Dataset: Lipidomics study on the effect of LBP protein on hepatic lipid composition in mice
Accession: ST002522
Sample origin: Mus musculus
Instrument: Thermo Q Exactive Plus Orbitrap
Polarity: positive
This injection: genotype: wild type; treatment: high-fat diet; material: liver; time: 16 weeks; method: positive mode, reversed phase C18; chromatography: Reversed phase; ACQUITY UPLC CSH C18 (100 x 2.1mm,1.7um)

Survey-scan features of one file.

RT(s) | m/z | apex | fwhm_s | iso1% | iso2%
928 | 905.836 | 9.7e4 | 10 | - | -
929 | 992.775 | 7.7e5 | 8 | 81 | 35
929 | 970.787 | 6.6e5 | 10 | 62 | -
929 | 365.107 | 5.1e5 | 49 | 16 | -
929 | 938.783 | 5.0e5 | 7 | 53 | -
929 | 666.585 | 3.4e5 | 6 | 49 | -
929 | 1020.804 | 3.4e5 | 7 | 56 | -
929 | 692.600 | 3.3e5 | 6 | - | -
929 | 743.620 | 3.0e5 | 6 | - | -
929 | 301.544 | 2.8e5 | 17 | - | -
929 | 922.770 | 2.4e5 | 21 | - | -
929 | 949.791 | 1.8e5 | 6 | - | -
929 | 1518.940 | 1.5e5 | 17 | - | -
929 | 708.516 | 1.4e5 | 25 | - | -
929 | 267.233 | 1.1e5 | 190 | - | -
929 | 424.365 | 1.1e5 | 47 | - | -
929 | 936.767 | 1.0e5 | 7 | - | -
931 | 625.522 | 1.6e6 | 7 | 44 | 9
931 | 1497.980 | 1.4e6 | 7 | 89 | 50
931 | 764.679 | 1.1e6 | 6 | 54 | -
931 | 1475.992 | 1.1e6 | 11 | 89 | 47
931 | 947.714 | 5.5e5 | 21 | - | -
931 | 1517.028 | 5.0e5 | 7 | 84 | 37
931 | 792.711 | 4.6e5 | 6 | 50 | -
931 | 769.634 | 3.5e5 | 7 | 62 | -
931 | 997.731 | 2.7e5 | 7 | 83 | -
931 | 848.775 | 1.5e5 | 8 | - | -
932 | 1519.956 | 3.9e5 | 8 | 77 | -
932 | 947.775 | 1.8e5 | 13 | - | -
932 | 647.507 | 1.4e5 | 6 | - | -
934 | 1541.946 | 1.6e5 | 10 | - | -
934 | 898.756 | 1.3e5 | 10 | 71 | -
934 | 311.127 | 1.1e5 | 14 | - | -
935 | 533.529 | 2.4e6 | 6 | 39 | -
935 | 1156.334 | 1.1e6 | 4 | 98 | 79
935 | 1155.332 | 9.6e5 | 4 | - | -
935 | 871.682 | 5.9e5 | 17 | 58 | -
935 | 921.698 | 5.2e5 | 6 | 57 | -
935 | 1170.347 | 5.2e5 | 4 | 102 | -
935 | 344.229 | 1.1e5 | 14 | - | -
